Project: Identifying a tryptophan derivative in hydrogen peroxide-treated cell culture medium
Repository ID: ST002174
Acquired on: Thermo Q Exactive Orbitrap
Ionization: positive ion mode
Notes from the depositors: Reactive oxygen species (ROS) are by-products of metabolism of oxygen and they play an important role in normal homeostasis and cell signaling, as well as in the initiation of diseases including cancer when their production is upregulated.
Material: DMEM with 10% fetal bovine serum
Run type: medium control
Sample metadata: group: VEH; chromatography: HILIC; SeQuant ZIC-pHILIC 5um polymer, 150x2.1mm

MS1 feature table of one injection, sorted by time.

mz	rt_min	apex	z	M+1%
257.0733	8.73	1.1e5	-	-
221.0737	8.73	6.7e4	-	-
260.1960	8.73	4.5e4	-	-
288.2019	8.75	1.4e5	1	12
127.1228	8.75	1.2e5	-	-
237.0513	8.75	5.1e4	-	-
263.1342	8.75	3.7e4	-	-
210.1231	8.75	2.7e4	-	-
212.1382	8.75	2.6e4	-	-
119.0832	8.77	1.8e5	-	-
212.1496	8.77	1.6e5	-	-
202.0417	8.77	6.6e4	-	-
213.0943	8.77	4.0e4	-	-
113.1076	8.77	3.8e4	-	-
72.0701	8.79	3.0e5	-	-
124.0744	8.79	2.1e5	-	-
212.0373	8.79	1.6e5	-	-
146.1648	8.79	3.4e4	-	-
178.1066	8.79	2.8e4	-	-
129.0658	8.79	2.6e4	-	-
72.0922	8.81	2.8e5	1	6
329.1728	8.81	8.2e4	1	16
119.0655	8.81	5.8e4	-	-
125.1060	8.81	4.8e4	-	-
77.0793	8.81	4.8e4	-	-
213.0927	8.81	4.7e4	-	-
240.1080	8.81	4.3e4	-	-
124.0244	8.81	3.8e4	-	-
224.1055	8.81	3.0e4	-	-
119.0832	8.84	2.7e5	-	-
196.0628	8.84	1.2e5	-	-
214.0981	8.84	9.1e4	-	-
298.1600	8.84	8.8e4	-	-
301.1097	8.84	8.3e4	-	-
257.1458	8.84	4.4e4	-	-
165.1261	8.84	3.9e4	-	-
235.1644	8.84	3.5e4	-	-
356.2165	8.84	3.2e4	-	-
112.0509	8.84	2.8e4	-	-
162.0496	8.86	3.2e5	1	6
95.0244	8.86	2.6e5	-	-
140.0678	8.86	1.2e5	-	-
314.1375	8.86	1.1e5	-	-
374.2122	8.86	1.0e5	1	22
159.1122	8.86	1.0e5	-	-
76.0884	8.86	9.0e4	-	-
380.2262	8.86	8.1e4	-	-
396.1941	8.86	6.2e4	-	-
390.1897	8.86	5.3e4	-	-
336.1192	8.86	5.0e4	-	-
394.2061	8.86	4.6e4	-	-
320.1510	8.86	4.1e4	-	-
402.2078	8.86	3.6e4	-	-
228.1218	8.86	3.5e4	-	-
117.7315	8.86	3.4e4	-	-
335.1865	8.86	3.1e4	-	-
211.1184	8.86	3.1e4	-	-
121.9580	8.86	3.0e4	-	-
396.2035	8.86	3.0e4	-	-
307.1236	8.86	2.9e4	-	-
117.7345	8.86	2.6e4	-	-
500.2950	8.86	2.6e4	-	-
118.4395	8.86	2.5e4	-	-
212.1504	8.88	1.7e5	-	-
238.0853	8.88	1.4e5	1	13
222.1078	8.88	1.3e5	1	11
96.0812	8.88	1.3e5	-	-
188.0536	8.88	7.7e4	-	-
320.1419	8.88	5.4e4	-	-
80.0500	8.88	5.3e4	-	-
304.1739	8.88	4.7e4	-	-
279.1118	8.88	3.6e4	-	-
373.1364	8.88	3.4e4	-	-
467.1871	8.88	3.0e4	-	-
184.0728	8.88	3.0e4	-	-
227.1129	8.88	2.5e4	-	-
124.0870	8.90	1.1e5	-	-
168.0633	8.90	5.7e4	-	-
122.0715	8.90	3.4e4	-	-
262.0902	8.90	3.1e4	-	-
418.1759	8.90	2.9e4	-	-
306.0796	8.92	2.8e5	-	-
124.0754	8.92	2.1e5	-	-
152.0563	8.92	8.7e4	-	-
100.0946	8.92	3.5e4	-	-
258.1091	8.92	2.6e4	-	-
284.0978	8.94	2.1e5	-	-
121.0621	8.94	1.3e5	-	-
322.0534	8.94	7.9e4	-	-
156.1015	8.97	3.3e4	-	-
469.2753	8.97	3.2e4	-	-
102.0342	8.97	2.8e4	-	-
121.1351	8.99	8.3e4	-	-
72.0921	8.99	6.6e4	-	-
307.0829	8.99	4.0e4	-	-
177.0866	8.99	3.1e4	-	-
600.2817	9.01	3.3e4	-	-
144.9505	9.01	2.5e4	-	-
121.0647	9.03	1.9e5	-	-
123.0884	9.03	4.5e4	-	-
285.1011	9.03	3.2e4	-	-
71.0628	9.03	2.7e4	-	-
227.0870	9.03	2.5e4	-	-
124.0406	9.06	7.9e4	-	-
141.0621	9.06	4.2e4	-	-
160.0341	9.09	5.3e4	-	-
138.0522	9.09	5.2e4	-	-
163.0441	9.09	4.7e4	-	-
118.1471	9.09	3.7e4	-	-
118.0073	9.09	3.7e4	-	-
133.8418	9.09	3.4e4	-	-
215.2222	9.09	3.4e4	-	-
165.0507	9.11	1.0e5	-	-
120.1083	9.11	1.0e5	-	-
327.1572	9.11	9.5e4	-	-
241.1665	9.11	9.5e4	-	-
120.0780	9.11	9.3e4	-	-
166.0476	9.11	8.0e4	-	-
199.0639	9.11	7.5e4	-	-
243.1606	9.11	6.5e4	-	-
200.0609	9.11	6.2e4	-	-
225.1089	9.11	5.3e4	-	-
237.1468	9.11	4.7e4	-	-
353.4270	9.11	4.5e4	-	-
115.4046	9.11	3.9e4	-	-
213.0931	9.11	3.8e4	-	-
157.0777	9.11	3.8e4	-	-
121.4542	9.11	3.5e4	-	-
226.0328	9.11	3.5e4	-	-
186.9353	9.11	3.4e4	-	-
120.7216	9.11	3.2e4	-	-
100.5296	9.11	3.0e4	-	-
143.0689	9.13	1.9e5	-	-
333.1710	9.13	1.9e5	-	-
242.1635	9.13	1.4e5	-	-
163.1103	9.13	9.3e4	-	-
205.0431	9.13	5.4e4	-	-
240.1568	9.13	5.4e4	-	-
160.1067	9.13	5.3e4	-	-
121.7113	9.13	4.0e4	-	-
279.2529	9.13	3.9e4	-	-
226.1935	9.13	3.9e4	-	-
904.7796	9.13	3.7e4	-	-
628.3248	9.13	3.6e4	-	-
157.0791	9.13	3.4e4	-	-
186.9371	9.13	3.3e4	-	-
124.0884	9.15	3.4e5	-	-
162.1135	9.15	1.6e5	-	-
144.0660	9.15	1.1e5	-	-
330.1671	9.15	9.1e4	-	-
236.1496	9.15	7.5e4	-	-
239.1598	9.15	6.0e4	-	-
75.0878	9.15	5.9e4	-	-
226.1060	9.15	4.9e4	-	-
157.0967	9.15	4.7e4	-	-
120.7190	9.15	4.7e4	-	-
628.3128	9.15	4.7e4	-	-
461.6200	9.15	4.6e4	-	-
120.1027	9.15	4.6e4	-	-
121.4573	9.15	4.5e4	-	-
279.2500	9.15	3.8e4	-	-
72.0614	9.15	3.4e4	-	-
244.0935	9.18	3.4e5	-	-
332.1739	9.18	2.9e5	1	10
158.0919	9.18	2.3e5	-	-
145.0990	9.18	1.6e5	-	-
241.1536	9.18	9.6e4	-	-
224.0348	9.18	7.6e4	-	-
225.0318	9.18	3.6e4	-	-
241.0864	9.18	3.0e4	-	-
189.1227	9.20	7.4e4	-	-
127.0866	9.20	4.3e4	-	-
266.0753	9.20	4.0e4	-	-
256.1070	9.20	3.5e4	-	-
112.0508	9.20	3.0e4	-	-
449.2197	9.20	2.8e4	-	-
130.1590	9.23	1.1e5	-	-
166.0640	9.23	6.0e4	-	-
277.1788	9.23	3.9e4	-	-
227.0474	9.25	5.1e4	-	-
223.1295	9.25	4.1e4	-	-
74.1086	9.25	2.5e4	-	-
242.0182	9.27	4.3e4	-	-
118.0653	9.30	2.6e5	-	-
174.1596	9.30	2.0e5	-	-
129.1022	9.30	8.2e4	-	-
291.6391	9.30	3.9e4	-	-
395.1628	9.30	3.5e4	-	-
279.0925	9.30	2.8e4	-	-
192.0587	9.32	1.7e5	-	-
212.0375	9.32	1.4e5	-	-
136.0463	9.32	9.2e4	-	-
165.0153	9.32	8.6e4	-	-
123.0189	9.32	3.3e4	-	-
437.1316	9.32	2.5e4	-	-
127.0760	9.34	3.1e5	-	-
121.0651	9.34	1.7e5	-	-
286.1026	9.34	8.8e4	-	-
260.0575	9.34	8.6e4	-	-
175.0574	9.34	7.6e4	-	-
190.1068	9.34	7.1e4	-	-
253.1399	9.34	6.9e4	-	-
111.0556	9.34	5.0e4	-	-
213.0936	9.34	4.2e4	-	-
107.0494	9.34	3.7e4	-	-
439.1265	9.34	3.5e4	-	-
188.0701	9.34	2.6e4	-	-
140.0816	9.34	2.6e4	-	-
118.0653	9.37	3.6e5	1	9
98.0781	9.37	2.2e5	-	-
156.0739	9.37	2.2e5	-	-
212.1500	9.37	1.8e5	-	-
363.1538	9.37	1.2e5	1	14
101.0697	9.37	1.2e5	-	-
173.0812	9.37	1.1e5	-	-
144.0961	9.37	9.3e4	-	-
373.1810	9.37	8.8e4	-	-
235.9121	9.37	7.4e4	-	-
261.0536	9.37	6.8e4	-	-
103.0546	9.37	6.1e4	-	-
137.0595	9.37	5.8e4	-	-
220.0363	9.37	5.0e4	-	-
385.1357	9.37	4.9e4	-	-
109.0651	9.37	4.1e4	-	-
401.1006	9.37	3.9e4	-	-
129.0916	9.37	3.2e4	-	-
257.1485	9.37	2.8e4	-	-
301.0462	9.37	2.8e4	-	-
190.1010	9.37	2.5e4	-	-
250.0500	9.39	2.6e5	-	-
220.0701	9.39	2.3e5	-	-
393.1677	9.39	1.7e5	1	22
183.0780	9.39	1.2e5	-	-
256.0805	9.39	9.4e4	-	-
194.1121	9.39	8.1e4	-	-
194.0840	9.39	8.1e4	-	-
170.0920	9.39	8.0e4	-	-
288.2019	9.39	7.9e4	-	-
223.1068	9.39	6.7e4	-	-
298.0471	9.39	6.2e4	-	-
403.1949	9.39	5.8e4	-	-
166.0640	9.39	5.5e4	-	-
344.1328	9.39	4.3e4	-	-
426.1495	9.39	4.2e4	-	-
164.0701	9.39	4.0e4	-	-
534.2528	9.39	4.0e4	-	-
194.1170	9.39	3.4e4	-	-
206.0805	9.39	3.2e4	-	-
129.0641	9.39	3.2e4	-	-
199.0857	9.39	3.2e4	-	-
186.1848	9.39	2.9e4	-	-
229.1539	9.39	2.9e4	-	-
411.1279	9.39	2.9e4	-	-
143.0813	9.39	2.7e4	-	-
192.0602	9.42	2.1e5	-	-
156.0744	9.42	2.0e5	-	-
212.0392	9.42	1.7e5	-	-
198.0372	9.42	1.6e5	-	-
181.9464	9.42	1.4e5	-	-
182.2139	9.42	1.0e5	-	-
193.0942	9.42	7.3e4	-	-
191.9624	9.42	5.4e4	-	-
218.1016	9.42	4.3e4	-	-
211.9257	9.42	4.1e4	-	-
192.2523	9.42	4.1e4	-	-
197.9360	9.42	3.8e4	-	-
409.1752	9.42	3.5e4	-	-
91.0296	9.42	3.5e4	-	-
121.9581	9.42	3.3e4	-	-
429.0996	9.42	3.3e4	-	-
244.1899	9.42	3.3e4	-	-
198.2398	9.42	3.2e4	-	-
145.0673	9.42	3.1e4	-	-
296.1298	9.42	3.1e4	-	-
254.1239	9.42	3.1e4	-	-
233.1341	9.42	2.9e4	-	-
131.1178	9.42	2.7e4	-	-
202.1795	9.42	2.5e4	-	-
366.1145	9.42	2.5e4	-	-
134.0811	9.44	1.5e5	-	-
252.1447	9.44	1.0e5	-	-
260.1959	9.44	8.6e4	-	-
214.0981	9.44	8.1e4	-	-
302.0800	9.44	6.5e4	-	-
146.0809	9.44	4.7e4	-	-
212.2619	9.44	3.9e4	-	-
302.1352	9.44	3.5e4	-	-
315.1574	9.44	3.3e4	-	-
250.1380	9.44	3.1e4	-	-
466.2268	9.44	2.8e4	-	-
423.0823	9.44	2.6e4	-	-
175.0983	9.44	2.5e4	-	-
166.9797	9.44	2.5e4	-	-
192.1578	9.46	9.0e4	-	-
212.1523	9.46	7.1e4	-	-
285.0685	9.46	5.6e4	-	-
240.1070	9.46	3.1e4	-	-
260.0196	9.46	2.8e4	-	-
248.0260	9.48	4.8e4	-	-
144.9499	9.48	2.8e4	-	-
207.0965	9.48	2.8e4	-	-
209.1029	9.50	1.2e5	-	-
86.0606	9.50	1.0e5	-	-
204.0861	9.50	9.2e4	-	-
166.1086	9.50	7.0e4	-	-
243.1079	9.50	6.3e4	-	-
210.1473	9.50	3.1e4	-	-
173.0918	9.52	2.6e5	1	17
203.2224	9.52	1.6e5	-	-
176.1018	9.52	1.4e5	1	20
244.0784	9.52	1.3e5	1	10
254.1618	9.52	1.2e5	-	-
233.9140	9.52	8.3e4	-	-
249.1451	9.52	4.6e4	-	-
222.0965	9.52	4.1e4	-	-
252.1551	9.52	3.9e4	-	-
186.0757	9.52	2.5e4	-	-
100.0397	9.52	2.5e4	-	-
103.0329	9.55	5.4e4	-	-
258.1188	9.57	1.0e5	-	-
160.1330	9.57	6.1e4	-	-
164.9814	9.57	4.5e4	-	-
213.0938	9.57	2.8e4	-	-
162.9287	9.57	2.6e4	-	-
201.1228	9.59	2.5e4	-	-
371.1122	9.61	6.8e4	-	-
233.0625	9.61	3.6e4	-	-
278.9021	9.61	2.5e4	-	-
128.9535	9.64	3.3e5	-	-
148.0966	9.64	1.3e5	-	-
349.1067	9.64	1.0e5	-	-
124.0412	9.64	8.2e4	-	-
120.9725	9.64	3.9e4	-	-
574.0936	9.64	3.6e4	-	-
96.9578	9.64	2.9e4	-	-
347.1001	9.64	2.7e4	-	-
149.0263	9.66	1.3e5	-	-
277.0885	9.66	8.0e4	-	-
344.0902	9.66	7.0e4	1	20
165.0878	9.66	6.3e4	-	-
137.9838	9.66	5.8e4	-	-
141.0294	9.66	3.2e4	-	-
144.9274	9.66	2.9e4	-	-
332.0744	9.71	4.2e4	-	-
269.0387	9.73	2.4e5	1	5
156.0766	9.73	1.4e5	1	10
134.1175	9.73	1.2e5	-	-
291.0205	9.73	8.0e4	-	-
596.2156	9.73	7.3e4	1	23
386.1245	9.73	6.9e4	-	-
136.0618	9.73	6.9e4	-	-
328.1049	9.73	6.2e4	-	-
98.9847	9.73	6.1e4	-	-
220.0631	9.73	5.8e4	-	-
224.0700	9.73	3.9e4	-	-
147.9834	9.73	3.0e4	-	-
174.6286	9.73	3.0e4	-	-
350.0869	9.73	3.0e4	-	-
173.0205	9.73	2.6e4	-	-
208.1189	9.76	1.5e5	-	-
203.1020	9.76	7.4e4	1	20
215.1748	9.76	4.5e4	-	-
274.1864	9.76	4.4e4	-	-
206.1121	9.78	3.4e4	-	-
212.1494	9.80	1.0e5	-	-
266.1588	9.80	3.6e4	-	-
327.1223	9.83	1.1e5	-	-
228.0142	9.83	8.8e4	-	-
375.0619	9.83	5.8e4	-	-
250.0086	9.83	5.4e4	-	-
243.9918	9.83	5.2e4	-	-
325.1156	9.83	4.2e4	-	-
174.0624	9.83	4.0e4	-	-
397.0439	9.83	3.4e4	-	-
215.2224	9.83	3.1e4	-	-
75.0269	9.85	2.5e5	-	-
353.0799	9.85	2.5e5	-	-
167.0526	9.85	2.5e5	-	-
331.0980	9.85	2.0e5	-	-
377.1399	9.85	1.8e5	1	10
229.0485	9.85	1.3e5	1	12
171.0697	9.85	1.2e5	-	-
245.0257	9.85	1.2e5	-	-
175.1073	9.85	1.1e5	-	-
399.1218	9.85	1.1e5	-	-
194.0484	9.85	9.9e4	-	-
162.9841	9.85	9.5e4	-	-
180.0441	9.85	7.7e4	-	-
201.0153	9.85	6.3e4	-	-
244.0296	9.85	5.7e4	-	-
353.0675	9.85	5.2e4	-	-
375.0493	9.85	5.0e4	-	-
225.9903	9.85	4.6e4	-	-
171.0635	9.85	4.5e4	-	-
147.0762	9.85	4.3e4	-	-
369.0448	9.85	4.3e4	-	-
148.0424	9.85	4.2e4	-	-
146.1649	9.85	4.1e4	-	-
286.0523	9.85	3.6e4	-	-
131.0161	9.85	3.3e4	-	-
